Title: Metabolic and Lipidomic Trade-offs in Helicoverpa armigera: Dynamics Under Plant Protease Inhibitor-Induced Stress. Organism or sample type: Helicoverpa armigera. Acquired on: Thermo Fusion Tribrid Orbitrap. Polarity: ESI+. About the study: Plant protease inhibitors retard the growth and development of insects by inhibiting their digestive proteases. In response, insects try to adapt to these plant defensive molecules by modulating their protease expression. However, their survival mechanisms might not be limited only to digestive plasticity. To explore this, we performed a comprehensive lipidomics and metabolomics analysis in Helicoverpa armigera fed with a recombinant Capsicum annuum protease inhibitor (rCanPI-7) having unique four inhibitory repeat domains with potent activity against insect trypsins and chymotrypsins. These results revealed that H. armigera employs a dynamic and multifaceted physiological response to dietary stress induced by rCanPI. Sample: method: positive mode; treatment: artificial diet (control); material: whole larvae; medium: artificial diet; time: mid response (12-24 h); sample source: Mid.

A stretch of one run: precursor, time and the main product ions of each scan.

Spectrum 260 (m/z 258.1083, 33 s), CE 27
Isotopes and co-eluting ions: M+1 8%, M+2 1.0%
Product m/z	rel_int
258.1083	35
184.0721	113
124.9991	149
104.1065	1000
86.0960	77

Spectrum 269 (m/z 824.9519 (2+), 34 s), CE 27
Product m/z	rel_int
1402.4941	301
921.1697	286
706.5632	308
621.3575	358
583.6783	291
408.6396	397
380.1948	315
289.7349	299
173.5002	1000
163.1441	302
136.0387	285
133.6406	339
97.2302	320
93.0614	297

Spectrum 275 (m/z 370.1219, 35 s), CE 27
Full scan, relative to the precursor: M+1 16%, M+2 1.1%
Product m/z	rel_int
370.1221	89
208.0703	1000
176.0443	167

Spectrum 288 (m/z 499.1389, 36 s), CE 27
Product m/z	rel_int
499.1389	1000
383.1511	72
337.1489	111
296.0648	76
268.1278	82
256.1471	69
253.1274	101
240.1327	68
222.9866	90
185.0307	129
148.8501	71
148.8391	161
118.0855	98
86.0960	78

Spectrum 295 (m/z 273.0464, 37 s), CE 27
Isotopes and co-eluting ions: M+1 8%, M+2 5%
Product m/z	rel_int
156.1484	20
156.0411	1000
130.0620	11
118.0857	19

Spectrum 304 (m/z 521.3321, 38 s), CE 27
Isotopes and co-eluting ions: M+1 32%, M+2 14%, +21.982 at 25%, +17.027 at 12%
Product m/z	rel_int
481.9905	374
358.1959	531
286.7131	396
241.9973	913
222.9873	1000
196.0888	396
184.0722	449
156.0415	470
148.8466	771
148.8356	679
148.8242	379
133.0854	878
118.0862	453
89.0593	801

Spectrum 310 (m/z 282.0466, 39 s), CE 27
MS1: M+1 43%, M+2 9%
Product m/z	rel_int
211.1432	35
150.0764	1000
132.0647	33
124.0861	197
124.0815	86
124.0755	31
123.0783	271
123.0738	40
122.0704	84
112.8951	38
111.0739	32
110.0707	178
86.0958	38
84.0802	48

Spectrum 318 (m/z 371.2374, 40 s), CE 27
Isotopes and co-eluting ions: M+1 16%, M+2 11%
Product m/z	rel_int
371.2369	20
254.1592	1000
237.1327	16
222.9870	13
209.0740	30
208.0703	19
195.1113	83
194.1275	19
176.0439	10
118.0855	524
104.1060	14
89.0590	16
84.0801	26

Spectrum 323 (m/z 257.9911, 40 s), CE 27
Product m/z	rel_int
184.0721	108
124.9991	137
104.1065	1000
86.0960	71

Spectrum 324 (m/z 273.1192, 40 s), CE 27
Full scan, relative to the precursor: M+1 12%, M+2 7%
Product m/z	rel_int
156.1484	58
156.0411	1000
130.0621	13
118.0855	26
112.0518	12
85.0756	14

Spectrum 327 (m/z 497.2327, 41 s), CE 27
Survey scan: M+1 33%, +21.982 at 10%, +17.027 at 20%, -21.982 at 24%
Product m/z	rel_int
497.2294	1000
406.4641	30
406.3820	25
302.3339	25
293.9699	29
262.9165	23
241.9962	184
230.1113	48
226.0217	48
191.9804	42
169.0956	24
156.0401	58
132.1007	52
120.0794	38

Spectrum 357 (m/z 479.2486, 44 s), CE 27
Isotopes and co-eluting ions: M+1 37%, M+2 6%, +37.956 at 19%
Product m/z	rel_int
479.2484	1000
462.2196	24
296.0639	50
259.9835	25
251.1478	47
241.9963	33
223.1535	23
222.0275	67
200.9098	36
184.0715	37
132.1008	37
120.0796	47
104.1062	41
86.0957	50

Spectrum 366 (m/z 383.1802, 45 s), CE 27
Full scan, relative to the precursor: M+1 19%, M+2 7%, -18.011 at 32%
Product m/z	rel_int
383.1805	1000
376.8515	378
356.7773	344
343.1467	371
213.1223	400
179.0921	363
156.0758	384
155.0807	574
135.1164	339
122.0710	517
118.0857	514
95.0850	468
86.0959	393
84.0804	966

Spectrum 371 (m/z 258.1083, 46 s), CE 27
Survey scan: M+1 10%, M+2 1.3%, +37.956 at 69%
Product m/z	rel_int
258.1085	34
184.0721	109
124.9991	135
104.1065	1000
86.0960	71

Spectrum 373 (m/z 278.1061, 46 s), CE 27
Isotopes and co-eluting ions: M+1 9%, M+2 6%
Product m/z	rel_int
278.1071	101
260.1635	47
260.0760	1000
246.0850	85
232.1678	46
209.1994	47
190.1580	36
186.1840	121
160.0496	37
136.0607	47
128.1060	64
128.0695	43
110.0959	35
84.0802	44

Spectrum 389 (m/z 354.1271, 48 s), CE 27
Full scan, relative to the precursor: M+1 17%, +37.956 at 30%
Product m/z	rel_int
251.1199	16
235.1173	12
211.1180	11
197.1019	21
192.0755	1000
185.0001	11
160.0495	166
134.0706	50
127.0379	18
103.0749	46
87.0435	15
84.0801	16

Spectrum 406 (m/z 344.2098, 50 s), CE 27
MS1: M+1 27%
Product m/z	rel_int
344.2097	1000
291.1934	5
133.0849	5
95.0848	6
89.0592	9

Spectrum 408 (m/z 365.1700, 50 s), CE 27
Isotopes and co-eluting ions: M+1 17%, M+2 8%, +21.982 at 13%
Product m/z	rel_int
365.1703	1000
348.2779	790
347.3039	551
333.1116	742
266.0755	681
259.1675	820
227.8309	454
203.1998	372
152.1136	402
120.0792	402
90.0546	365
84.0805	380
83.0910	382
78.9611	370

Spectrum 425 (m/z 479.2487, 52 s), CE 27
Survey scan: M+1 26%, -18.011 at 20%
Product m/z	rel_int
479.2488	1000
466.6546	20
422.9516	21
407.8094	21
364.1228	23
222.0284	29
188.8703	28
184.0722	31
144.0812	19

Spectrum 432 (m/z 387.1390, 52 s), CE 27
Product m/z	rel_int
121.0641	47
119.0484	19
105.0693	1000

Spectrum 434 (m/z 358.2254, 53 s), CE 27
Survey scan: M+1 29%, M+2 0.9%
Product m/z	rel_int
358.2774	6
358.2661	5
358.2252	1000
358.1833	5
358.1726	7

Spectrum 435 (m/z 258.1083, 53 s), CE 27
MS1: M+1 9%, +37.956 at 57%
Product m/z	rel_int
258.1080	32
184.0721	99
124.9991	125
104.1064	1000
86.0960	75

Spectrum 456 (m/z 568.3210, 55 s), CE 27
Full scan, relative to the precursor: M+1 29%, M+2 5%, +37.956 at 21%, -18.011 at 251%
Product m/z	rel_int
568.3162	12
480.2339	25
462.2231	14
437.2482	13
338.1797	65
310.1856	21
239.1122	137
239.0904	19
222.0273	13
216.0131	48
211.1177	72
184.0721	1000
104.1064	135
86.0960	33

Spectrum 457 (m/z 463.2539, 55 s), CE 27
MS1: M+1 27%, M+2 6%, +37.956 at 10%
Product m/z	rel_int
463.2486	628
446.2492	49
430.0874	164
360.0262	1000
359.0261	349
343.9952	43
342.0161	183
341.0158	60
316.2227	33
168.0539	42
167.0544	103
149.0439	101
132.1010	77
91.0569	156

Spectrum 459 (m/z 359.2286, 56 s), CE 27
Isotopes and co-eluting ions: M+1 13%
Product m/z	rel_int
359.2285	1000
173.4982	12

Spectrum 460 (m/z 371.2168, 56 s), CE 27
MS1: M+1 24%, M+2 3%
Product m/z	rel_int
353.3220	1000
240.1165	29
239.1128	25
212.1214	225
211.1174	217
147.0753	24
130.0490	46
129.0648	34
129.0539	30
109.1003	36
105.0691	31
101.0591	23
95.0848	44
88.0750	27

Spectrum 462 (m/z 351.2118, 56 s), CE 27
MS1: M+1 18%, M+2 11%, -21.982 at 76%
Product m/z	rel_int
351.2117	1000
333.2014	35
259.2038	37
241.1935	16
175.1467	26
161.1316	14
147.1155	21
143.0846	15
121.0999	22
119.0845	17
107.0848	34
101.0589	25
95.0849	20
84.0802	18

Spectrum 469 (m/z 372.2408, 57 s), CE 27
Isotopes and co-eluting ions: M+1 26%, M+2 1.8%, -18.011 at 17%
Product m/z	rel_int
372.2972	7
372.2408	1000
372.1848	6

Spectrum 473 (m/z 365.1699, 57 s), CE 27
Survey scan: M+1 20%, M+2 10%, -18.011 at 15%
Product m/z	rel_int
365.1696	1000
237.1771	300
220.1761	277
184.1489	242
171.0457	243
130.0488	320
129.8613	243
95.0849	279

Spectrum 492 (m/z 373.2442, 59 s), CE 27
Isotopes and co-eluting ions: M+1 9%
Product m/z	rel_int
373.2440	1000
357.2143	5
355.3382	16
201.2027	12
200.1992	8

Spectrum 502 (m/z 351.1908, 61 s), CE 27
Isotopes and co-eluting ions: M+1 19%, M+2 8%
Product m/z	rel_int
277.2145	634
259.2036	1000
161.1315	619
151.1108	414
149.1311	648
135.1155	538
121.1004	649
109.1002	432
107.0848	616
99.0797	753
95.0847	554
93.0692	554
84.0802	454
81.0693	636

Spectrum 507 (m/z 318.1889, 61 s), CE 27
Product m/z	rel_int
300.2877	86
256.2618	1000
150.1116	10
113.0592	96
102.0909	55
99.0072	20
90.0546	12
88.0753	75

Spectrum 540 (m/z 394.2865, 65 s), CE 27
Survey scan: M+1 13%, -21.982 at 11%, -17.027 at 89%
Product m/z	rel_int
377.2600	1000
376.2569	21

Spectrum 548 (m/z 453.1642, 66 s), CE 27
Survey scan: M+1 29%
Product m/z	rel_int
453.1642	1000
396.7120	9
361.7189	10
340.8304	10
203.9058	10
93.1187	9

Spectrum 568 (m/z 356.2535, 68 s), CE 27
Product m/z	rel_int
356.2534	1000
216.1579	542
200.0402	656
141.1707	440
109.1007	498

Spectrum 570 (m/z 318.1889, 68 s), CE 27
Product m/z	rel_int
300.2879	85
256.2620	1000
113.0593	16
102.0910	54
88.0754	72

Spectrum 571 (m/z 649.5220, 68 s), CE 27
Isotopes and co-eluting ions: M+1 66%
Product m/z	rel_int
274.2720	1000

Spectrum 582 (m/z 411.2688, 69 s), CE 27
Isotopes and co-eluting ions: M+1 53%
Product m/z	rel_int
411.2687	1000
408.4974	5
299.1443	9

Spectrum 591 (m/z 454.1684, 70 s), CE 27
Product m/z	rel_int
454.1668	1000
271.2403	80
222.8093	86
200.1031	75
81.0910	74

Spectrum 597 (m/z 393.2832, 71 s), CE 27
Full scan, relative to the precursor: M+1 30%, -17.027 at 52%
Product m/z	rel_int
376.2567	1000

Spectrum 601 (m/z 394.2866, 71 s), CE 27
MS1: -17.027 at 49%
Product m/z	rel_int
394.2920	20
377.2600	1000
376.2580	11
293.2098	19
195.1208	15

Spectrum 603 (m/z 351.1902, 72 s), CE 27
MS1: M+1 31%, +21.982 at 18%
Product m/z	rel_int
334.1977	729
311.1426	412
285.1913	407
285.0747	449
277.2144	554
259.2037	824
169.0567	1000
161.1315	617
152.0308	571
151.0470	940
133.1005	506
111.0797	521
107.0848	494
81.0694	473

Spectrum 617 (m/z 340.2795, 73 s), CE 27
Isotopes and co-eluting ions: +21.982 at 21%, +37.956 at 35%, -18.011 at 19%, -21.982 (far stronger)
Product m/z	rel_int
340.2798	1000
295.8140	11
261.2195	17
210.8758	13
152.9666	13
149.1307	13
121.1004	20
95.0849	35
93.0691	13
84.0802	21
81.0693	18
79.0536	12

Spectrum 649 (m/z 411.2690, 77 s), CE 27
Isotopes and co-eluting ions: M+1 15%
Product m/z	rel_int
411.2687	1000
408.2726	8
388.8365	6
352.1952	6
352.1315	6
347.8611	6
343.1296	14
333.3364	6
299.1444	8
138.0938	8
129.0649	6
95.9641	7

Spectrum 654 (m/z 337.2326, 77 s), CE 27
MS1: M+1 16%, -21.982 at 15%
Product m/z	rel_int
337.2326	1000
153.0878	5

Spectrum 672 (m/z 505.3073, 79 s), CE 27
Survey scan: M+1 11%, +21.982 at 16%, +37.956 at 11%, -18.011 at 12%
Product m/z	rel_int
505.3067	243
473.2806	1000
472.2783	54
455.2710	27
429.2917	115
278.2176	27
193.0794	126
192.0755	297
191.0387	50
184.0721	38
161.0528	109
160.0495	265
148.8446	42
121.1003	23

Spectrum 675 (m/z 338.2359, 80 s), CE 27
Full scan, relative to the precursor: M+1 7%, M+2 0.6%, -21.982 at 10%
Product m/z	rel_int
338.2359	1000
320.2561	22
121.1002	5

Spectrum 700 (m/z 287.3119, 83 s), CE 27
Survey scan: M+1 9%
Product m/z	rel_int
287.3119	1000
231.2497	573
230.2463	152
213.2393	78
212.2361	25
203.1263	59
185.1159	21
139.1109	45
121.1004	24
93.0696	8

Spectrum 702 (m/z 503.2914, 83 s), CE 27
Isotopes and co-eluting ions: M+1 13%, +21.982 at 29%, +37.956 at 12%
Product m/z	rel_int
503.2915	235
485.2830	35
471.2650	1000
470.2630	42
453.2540	34
427.2758	182
294.2121	29
193.0792	99
192.0755	165
161.0534	60
160.0495	140
150.0982	17
134.0702	24
133.1002	32

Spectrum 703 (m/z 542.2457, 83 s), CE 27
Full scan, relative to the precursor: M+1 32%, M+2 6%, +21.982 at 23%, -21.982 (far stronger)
Product m/z	rel_int
542.2469	59
510.2339	35
455.2138	274
437.2035	97
357.2387	45
335.2559	351
230.2462	75
228.0356	169
207.9967	1000
168.9626	97
121.1001	25
120.9655	181
110.0206	55
95.0850	25

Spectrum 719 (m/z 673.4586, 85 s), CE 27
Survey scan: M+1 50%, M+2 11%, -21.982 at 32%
Product m/z	rel_int
359.2144	1000
358.2027	12
337.2328	49

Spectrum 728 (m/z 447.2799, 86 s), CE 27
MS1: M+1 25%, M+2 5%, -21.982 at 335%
Product m/z	rel_int
447.2800	1000
430.2535	112
429.2703	21
402.2589	31
361.0232	33
335.2164	30
319.2222	33
301.2117	11
300.2278	82
169.0575	61
152.0309	45
151.0468	36
123.0523	16
91.0566	10

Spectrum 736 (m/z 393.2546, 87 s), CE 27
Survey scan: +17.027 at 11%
Product m/z	rel_int
393.2581	1000
376.2568	282
375.2445	629
309.1981	834
308.1947	251
291.1882	32
225.1411	42
224.1377	39
208.1149	67
207.1114	65
148.8566	20
148.8464	31
148.8350	18
129.0654	15

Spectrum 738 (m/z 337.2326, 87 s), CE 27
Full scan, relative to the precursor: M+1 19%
Product m/z	rel_int
337.2807	6
337.2327	1000
337.1847	7

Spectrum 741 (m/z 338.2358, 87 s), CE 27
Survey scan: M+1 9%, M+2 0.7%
Product m/z	rel_int
338.2360	1000
320.2563	20
214.1420	6
95.0848	6

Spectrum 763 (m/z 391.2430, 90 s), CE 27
Product m/z	rel_int
391.2428	1000
380.0068	5
355.2803	6
329.3216	12
317.2063	8
285.2961	22
149.0223	23

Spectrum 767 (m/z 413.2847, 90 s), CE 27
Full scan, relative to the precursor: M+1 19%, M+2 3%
Product m/z	rel_int
413.2844	1000
353.1968	14
323.9884	12
279.1927	17
256.2622	14
235.0583	11
234.2398	10
205.1977	13
167.9359	12
117.0577	10
114.9735	13

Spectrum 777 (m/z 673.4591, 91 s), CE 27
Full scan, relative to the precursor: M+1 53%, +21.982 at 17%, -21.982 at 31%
Product m/z	rel_int
437.5070	16
430.1681	16
423.7060	15
359.2410	21
359.2143	1000
359.1768	21
359.1035	19
358.2014	20
357.1997	29
337.2331	38
214.1929	17

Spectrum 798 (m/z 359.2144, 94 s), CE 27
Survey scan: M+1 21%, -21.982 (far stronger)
Product m/z	rel_int
359.2144	1000
281.2940	26
247.0898	40
210.0530	40
176.1058	34
132.8933	15
117.0688	16
95.0847	15
91.0570	17
91.0539	17
85.0278	26

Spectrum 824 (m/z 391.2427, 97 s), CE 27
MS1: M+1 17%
Product m/z	rel_int
391.2427	1000
373.3492	7
329.3215	36
328.3182	7
317.2061	10
285.2963	41
284.2920	11
181.0572	5
149.0222	22
145.9187	5

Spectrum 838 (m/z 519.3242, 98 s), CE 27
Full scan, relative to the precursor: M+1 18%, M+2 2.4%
Product m/z	rel_int
519.3250	11
501.3143	17
185.0751	248
184.0724	1000
124.9992	10
86.0961	19

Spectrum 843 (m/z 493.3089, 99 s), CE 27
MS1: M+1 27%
Product m/z	rel_int
493.3085	72
475.2986	71
357.1449	12
310.2452	16
185.0757	266
184.0721	1000
124.9990	13
105.1098	64
104.1064	222
86.0961	27

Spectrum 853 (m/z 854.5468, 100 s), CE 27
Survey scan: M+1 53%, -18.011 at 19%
Product m/z	rel_int
540.3024	783
482.2322	14
481.2292	1000
357.2374	116
335.2557	149
146.9808	467
104.1065	15
86.0960	91

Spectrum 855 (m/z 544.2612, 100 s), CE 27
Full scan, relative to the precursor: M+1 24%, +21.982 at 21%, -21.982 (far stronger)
Product m/z	rel_int
544.2589	17
457.2294	67
359.2537	32
337.2712	369
207.9967	1000
186.0763	130
185.0756	211
184.0720	600
120.9654	175
110.0206	46
109.1006	13
95.0851	16
86.0959	15
81.0693	14

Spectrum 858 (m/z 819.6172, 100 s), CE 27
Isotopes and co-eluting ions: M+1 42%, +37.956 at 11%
Product m/z	rel_int
518.3205	111
500.3100	31
184.0720	1000
86.0960	17

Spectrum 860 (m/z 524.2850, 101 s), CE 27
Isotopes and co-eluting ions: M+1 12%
Product m/z	rel_int
352.2733	26
339.2775	1000
338.2747	301
337.2713	401
265.2414	15
263.2347	19
133.1006	15
123.1161	21
121.1006	16
109.1006	23
95.0851	42
88.0388	23
83.0851	25
81.0695	39

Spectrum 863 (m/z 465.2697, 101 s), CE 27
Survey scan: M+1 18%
Product m/z	rel_int
465.2697	1000
432.0875	40
409.1941	27
362.0236	265
361.0238	116
360.0262	57
344.0137	53
276.2303	26
218.8931	23
197.9403	23
184.0721	59
160.0604	25
93.1007	26
91.0569	46

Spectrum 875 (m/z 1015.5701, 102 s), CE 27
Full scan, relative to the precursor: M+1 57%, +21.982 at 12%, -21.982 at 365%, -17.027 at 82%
Product m/z	rel_int
595.4364	12
540.3025	785
481.2294	1000
357.2377	116
346.2454	10
335.2559	176
184.0721	68
146.9809	437
104.1062	19
86.0960	88

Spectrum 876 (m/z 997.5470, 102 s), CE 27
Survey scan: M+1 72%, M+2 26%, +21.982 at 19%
Product m/z	rel_int
522.2544	14
337.2714	57
335.2556	1000
304.2610	11
184.0720	26
95.0851	12
81.0695	12

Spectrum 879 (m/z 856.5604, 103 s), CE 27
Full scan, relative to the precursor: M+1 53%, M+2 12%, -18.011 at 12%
Product m/z	rel_int
542.3083	30
541.3057	33
540.3024	790
483.2354	40
482.2323	46
481.2293	1000
357.2376	109
335.2556	173
146.9808	485
104.1062	12
86.0960	96

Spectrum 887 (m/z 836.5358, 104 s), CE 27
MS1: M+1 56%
Product m/z	rel_int
540.3024	781
520.2377	13
481.2293	1000
357.2374	122
335.2557	158
146.9808	489
104.1064	18
86.0960	94

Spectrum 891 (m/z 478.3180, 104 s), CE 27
Product m/z	rel_int
478.3187	1000
337.2621	248
336.2592	53
335.2559	69
306.2771	666
219.1729	7
200.1996	23
121.1005	7
109.1006	10
96.0885	7
95.0851	16
93.0695	7
81.0695	14

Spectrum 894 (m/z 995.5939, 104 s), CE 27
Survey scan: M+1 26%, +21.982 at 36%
Product m/z	rel_int
520.3259	40
520.2375	180
519.3241	56
518.3206	63
502.3177	13
501.3152	20
500.3097	14
481.2292	13
335.2563	25
186.0764	67
185.0756	160
184.0721	1000
124.9989	15
86.0960	26

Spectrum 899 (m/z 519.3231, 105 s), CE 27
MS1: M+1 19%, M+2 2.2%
Product m/z	rel_int
519.3249	14
501.3143	18
185.0753	245
184.0724	1000
124.9992	11
104.1066	17
86.0961	20

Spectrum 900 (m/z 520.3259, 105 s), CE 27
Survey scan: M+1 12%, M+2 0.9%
Product m/z	rel_int
520.3273	20
502.3169	24
335.2560	14
186.0765	276
185.0756	401
184.0724	1000
124.9992	10
104.1065	22
86.0961	25

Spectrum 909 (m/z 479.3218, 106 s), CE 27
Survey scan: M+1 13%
Product m/z	rel_int
479.3217	1000
338.2647	40
337.2619	12
336.2591	28
307.2804	210
306.2770	33
201.2028	6
200.1995	9

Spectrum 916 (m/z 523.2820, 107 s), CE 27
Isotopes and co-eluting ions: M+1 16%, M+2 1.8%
Product m/z	rel_int
351.2699	33
338.2748	1000
337.2715	171
264.2385	33
246.2280	15
173.0199	13
155.0094	22
109.1006	19
106.0493	32
97.1007	13
95.0851	34
88.0389	46
83.0851	15
81.0695	25

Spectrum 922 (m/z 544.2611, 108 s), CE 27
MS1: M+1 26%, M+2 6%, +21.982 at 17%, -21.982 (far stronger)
Product m/z	rel_int
544.2607	70
457.2296	237
439.2192	80
359.2536	32
337.2713	359
207.9967	1000
186.0764	62
185.0757	91
184.0721	264
120.9654	159
110.0207	43
105.1098	30
104.1064	71
86.0960	20

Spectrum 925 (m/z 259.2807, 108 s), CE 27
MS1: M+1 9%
Product m/z	rel_int
259.2807	1000
241.2705	85
86.1040	7
85.1009	13

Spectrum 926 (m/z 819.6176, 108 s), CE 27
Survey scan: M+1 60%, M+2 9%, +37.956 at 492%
Product m/z	rel_int
518.3212	221
503.2916	15
500.3100	56
444.2178	18
443.2144	20
407.7390	12
184.0721	1000
146.9807	15
124.9991	11
104.1064	91

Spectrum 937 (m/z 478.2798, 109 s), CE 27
Product m/z	rel_int
337.2622	475
336.2594	104
335.2560	122
306.2772	1000
219.1730	31
200.1997	81
95.0851	29

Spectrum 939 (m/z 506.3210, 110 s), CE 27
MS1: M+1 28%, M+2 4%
Product m/z	rel_int
488.3105	15
184.0722	1000
86.0960	24

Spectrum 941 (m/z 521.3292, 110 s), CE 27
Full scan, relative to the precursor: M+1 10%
Product m/z	rel_int
521.3298	118
503.3190	89
460.1882	63
337.2717	58
336.2595	44
187.0800	131
186.0765	635
185.0757	544
184.0722	1000
106.1101	27
105.1098	112
104.1065	239
87.0991	20
86.0961	44

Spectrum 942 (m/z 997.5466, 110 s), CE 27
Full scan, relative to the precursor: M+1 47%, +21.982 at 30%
Product m/z	rel_int
522.2513	21
476.2736	42
458.2628	40
337.2720	62
335.2558	1000
304.2613	21
261.2194	26
184.0721	39
95.0848	15

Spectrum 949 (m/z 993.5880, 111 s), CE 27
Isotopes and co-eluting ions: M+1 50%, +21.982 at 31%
Product m/z	rel_int
518.3208	373
500.3102	97
184.0721	1000
124.9992	14
104.1064	183
86.0960	23

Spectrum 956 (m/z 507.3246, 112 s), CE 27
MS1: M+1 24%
Product m/z	rel_int
507.3257	23
489.3142	19
185.0757	245
184.0721	1000
124.9992	12
104.1065	10
86.0961	23

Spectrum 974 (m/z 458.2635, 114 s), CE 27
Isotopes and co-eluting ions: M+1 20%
Product m/z	rel_int
132.1014	873
103.0097	927
94.0365	946
86.0958	1000

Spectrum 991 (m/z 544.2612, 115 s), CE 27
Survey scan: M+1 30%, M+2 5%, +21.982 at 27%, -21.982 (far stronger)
Product m/z	rel_int
544.2610	127
457.2295	510
439.2190	195
359.2529	48
337.2713	403
207.9967	1000
195.0016	24
186.0766	24
185.0755	39
184.0720	143
162.9546	27
120.9654	168
110.0206	51
104.1064	37

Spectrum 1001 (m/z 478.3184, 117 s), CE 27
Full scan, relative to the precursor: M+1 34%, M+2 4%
Product m/z	rel_int
478.3185	1000
337.2617	95
336.2588	20
335.2558	26
306.2771	208
219.1728	8
200.1995	17
95.0850	7

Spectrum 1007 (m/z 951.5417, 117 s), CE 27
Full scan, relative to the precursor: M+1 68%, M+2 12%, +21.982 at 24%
Product m/z	rel_int
901.2488	28
875.1444	29
778.0512	31
721.9734	31
673.6453	27
640.3684	26
632.8160	29
545.7958	28
476.2746	57
458.2646	44
408.4532	38
335.2558	1000
304.2597	33
125.9552	26

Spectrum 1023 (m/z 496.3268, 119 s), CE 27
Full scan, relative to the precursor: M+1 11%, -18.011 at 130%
Product m/z	rel_int
496.3265	15
478.3160	22
311.2555	22
186.0764	327
185.0756	434
184.0721	1000
124.9991	10
104.1064	13
86.0960	23
